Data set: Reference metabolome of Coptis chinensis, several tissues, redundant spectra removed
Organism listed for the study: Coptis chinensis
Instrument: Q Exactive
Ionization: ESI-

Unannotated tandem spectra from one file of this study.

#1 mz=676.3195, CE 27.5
MAJOR, >20% | 61.9883
MINOR, <20% | 283.0622 284.0659 676.3171

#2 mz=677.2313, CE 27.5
MAJOR, >20% | 191.0564
MINOR, <20% | 85.0294

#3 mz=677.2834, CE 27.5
MAJOR, >20% | 257.0937 272.1168 275.1039 290.1274 349.1410
MINOR, <20% | 88.9881 243.1135 244.1221 255.1143 259.1083 260.1169 273.1249 316.1070 331.1288 334.1179 601.2667 677.2878

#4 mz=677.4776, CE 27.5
MAJOR, >20% | 61.9884 364.7046 438.5151 677.4719
MINOR, <20% | 213.7658

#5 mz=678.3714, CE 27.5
MAJOR, >20% | 61.9883
MINOR, <20% | 255.2326 256.2369

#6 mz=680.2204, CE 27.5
MAJOR, >20% | 61.9883

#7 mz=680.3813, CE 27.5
MAJOR, >20% | 61.9883
MINOR, <20% | 617.3850

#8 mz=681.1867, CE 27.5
MAJOR, >20% | 96.9600

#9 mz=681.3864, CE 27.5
MAJOR, >20% | 59.0138 277.2176
MINOR, <20% | 97.0295 375.2550

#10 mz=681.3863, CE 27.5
MAJOR, >20% | 59.0138 277.2174
MINOR, <20% | 375.2556

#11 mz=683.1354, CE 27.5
MAJOR, >20% | 78.9590 96.9695 323.0289
MINOR, <20% | 111.0199 138.9804 150.9803 192.9909 211.0014 280.0227

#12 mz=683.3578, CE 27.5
MAJOR, >20% | 59.0138 152.9945 156.1390 253.2187 279.2331
MINOR, <20% | 78.9590 165.2065 175.8526 420.3718 471.2025

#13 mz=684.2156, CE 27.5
MAJOR, >20% | 61.9883
MINOR, <20% | 164.0483 223.0613 621.2205

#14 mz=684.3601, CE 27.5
MAJOR, >20% | 61.9883

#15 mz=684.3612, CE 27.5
MAJOR, >20% | 61.9883

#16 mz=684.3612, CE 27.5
MAJOR, >20% | 61.9883
MINOR, <20% | 59.0137

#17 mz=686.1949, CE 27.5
MAJOR, >20% | 113.0244
MINOR, <20% | 85.0294 686.1947

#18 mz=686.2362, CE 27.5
MAJOR, >20% | 61.9883

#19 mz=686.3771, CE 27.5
MAJOR, >20% | 61.9883
MINOR, <20% | 59.0138 255.2329 279.2320 280.2362 281.2403

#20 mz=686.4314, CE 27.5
MAJOR, >20% | 116.9285
MINOR, <20% | 99.9258 117.0193

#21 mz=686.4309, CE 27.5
MAJOR, >20% | 116.9285
MINOR, <20% | 78.9589 99.9258 117.0194 255.2327 256.2369 279.2329 280.2346

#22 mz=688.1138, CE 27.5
MAJOR, >20% | 263.0016 352.9971
MINOR, <20% | 93.0347 155.0823 157.0979 161.0482 173.0456 176.0721 211.9538 221.0275 265.0168 266.9968 309.0089 334.9855 470.1613 514.1517

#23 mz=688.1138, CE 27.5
MAJOR, >20% | 263.0016 352.9971
MINOR, <20% | 93.0347 155.0823 157.0979 161.0482 173.0456 176.0721 211.9538 221.0275 265.0168 266.9968 309.0089 334.9855 470.1613 514.1517

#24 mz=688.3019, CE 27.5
MAJOR, >20% | 306.1538 394.1697
MINOR, <20% | 120.9966 688.3008

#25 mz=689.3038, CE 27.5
MAJOR, >20% | 99.0815 145.0871

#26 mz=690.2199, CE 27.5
MAJOR, >20% | 59.0138 134.0374 468.1459

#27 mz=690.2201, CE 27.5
MAJOR, >20% | 59.0138 134.0374 468.1457

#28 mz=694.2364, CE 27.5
MAJOR, >20% | 61.9883

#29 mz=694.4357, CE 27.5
MAJOR, >20% | 116.9286
MINOR, <20% | 99.9259 117.0192

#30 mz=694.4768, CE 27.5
MAJOR, >20% | 129.0558
MINOR, <20% | 694.4768

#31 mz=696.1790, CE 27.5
MAJOR, >20% | 61.9883
MINOR, <20% | 283.0620 284.0644 285.0677

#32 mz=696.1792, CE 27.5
MAJOR, >20% | 61.9883
MINOR, <20% | 284.0641 285.0677

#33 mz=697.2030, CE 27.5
MAJOR, >20% | 96.9600

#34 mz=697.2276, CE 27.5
MAJOR, >20% | 697.2285
MINOR, <20% | 79.9871 85.9911 298.9806 624.0234 653.5297

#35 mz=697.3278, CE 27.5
MAJOR, >20% | 96.9601 697.3291
MINOR, <20% | 134.0374 175.0403 179.0352 193.0503 535.1987

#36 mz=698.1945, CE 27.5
MAJOR, >20% | 191.0562 353.0879
MINOR, <20% | 161.0249

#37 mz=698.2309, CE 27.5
MAJOR, >20% | 61.9883

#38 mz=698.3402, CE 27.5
MAJOR, >20% | 61.9883

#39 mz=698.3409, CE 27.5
MAJOR, >20% | 61.9883

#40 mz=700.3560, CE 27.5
MAJOR, >20% | 61.9883
MINOR, <20% | 94.9807

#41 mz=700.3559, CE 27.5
MAJOR, >20% | 61.9883

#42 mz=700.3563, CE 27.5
MAJOR, >20% | 61.9883
MINOR, <20% | 277.2179 278.2207

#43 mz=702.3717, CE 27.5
MAJOR, >20% | 61.9883

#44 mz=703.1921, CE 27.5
MAJOR, >20% | 96.9600
MINOR, <20% | 78.9591

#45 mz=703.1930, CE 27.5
MAJOR, >20% | 96.9601
MINOR, <20% | 78.9591 94.9807 96.9693

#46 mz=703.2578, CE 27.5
MAJOR, >20% | 140.1082 184.0979 231.0988

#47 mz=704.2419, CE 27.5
MAJOR, >20% | 61.9883

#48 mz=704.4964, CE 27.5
MAJOR, >20% | 61.9883

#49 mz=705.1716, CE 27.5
MAJOR, >20% | 96.9601
MINOR, <20% | 78.9592 164.0480 223.0612

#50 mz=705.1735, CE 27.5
MAJOR, >20% | 123.0451 151.0402 324.0880 352.0829
MINOR, <20% | 108.0218 122.0373 136.0168 147.0455 279.0659 296.0929 306.0779 307.0614

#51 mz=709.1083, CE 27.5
MAJOR, >20% | 116.9286
MINOR, <20% | 73.0295 99.9259 117.0194 283.0613

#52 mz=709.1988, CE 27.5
MAJOR, >20% | 75.0086 283.0614
MINOR, <20% | 72.9929 268.0382

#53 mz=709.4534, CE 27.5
MAJOR, >20% | 59.0138 80.9652 277.2173
MINOR, <20% | 71.0137 78.9857 94.9808 125.0241 134.9757 152.9864 164.9864 171.1026 225.0075

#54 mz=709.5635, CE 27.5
MAJOR, >20% | 379.2857
MINOR, <20% | 78.9591 152.9962 279.2336 293.2131 311.2966 347.2586 397.1357

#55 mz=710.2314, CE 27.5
MAJOR, >20% | 61.9883
MINOR, <20% | 59.0138

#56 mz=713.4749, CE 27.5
MAJOR, >20% | 713.4748
MINOR, <20% | 89.0225 102.1331 225.1605 426.2128 677.4904

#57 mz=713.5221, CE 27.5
MAJOR, >20% | 295.2282
MINOR, <20% | 141.1288 155.1447 249.2223

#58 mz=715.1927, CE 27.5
MAJOR, >20% | 96.9601

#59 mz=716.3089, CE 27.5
MAJOR, >20% | 337.2024 381.1923
MINOR, <20% | 716.3096

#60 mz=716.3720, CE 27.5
MAJOR, >20% | 61.9883
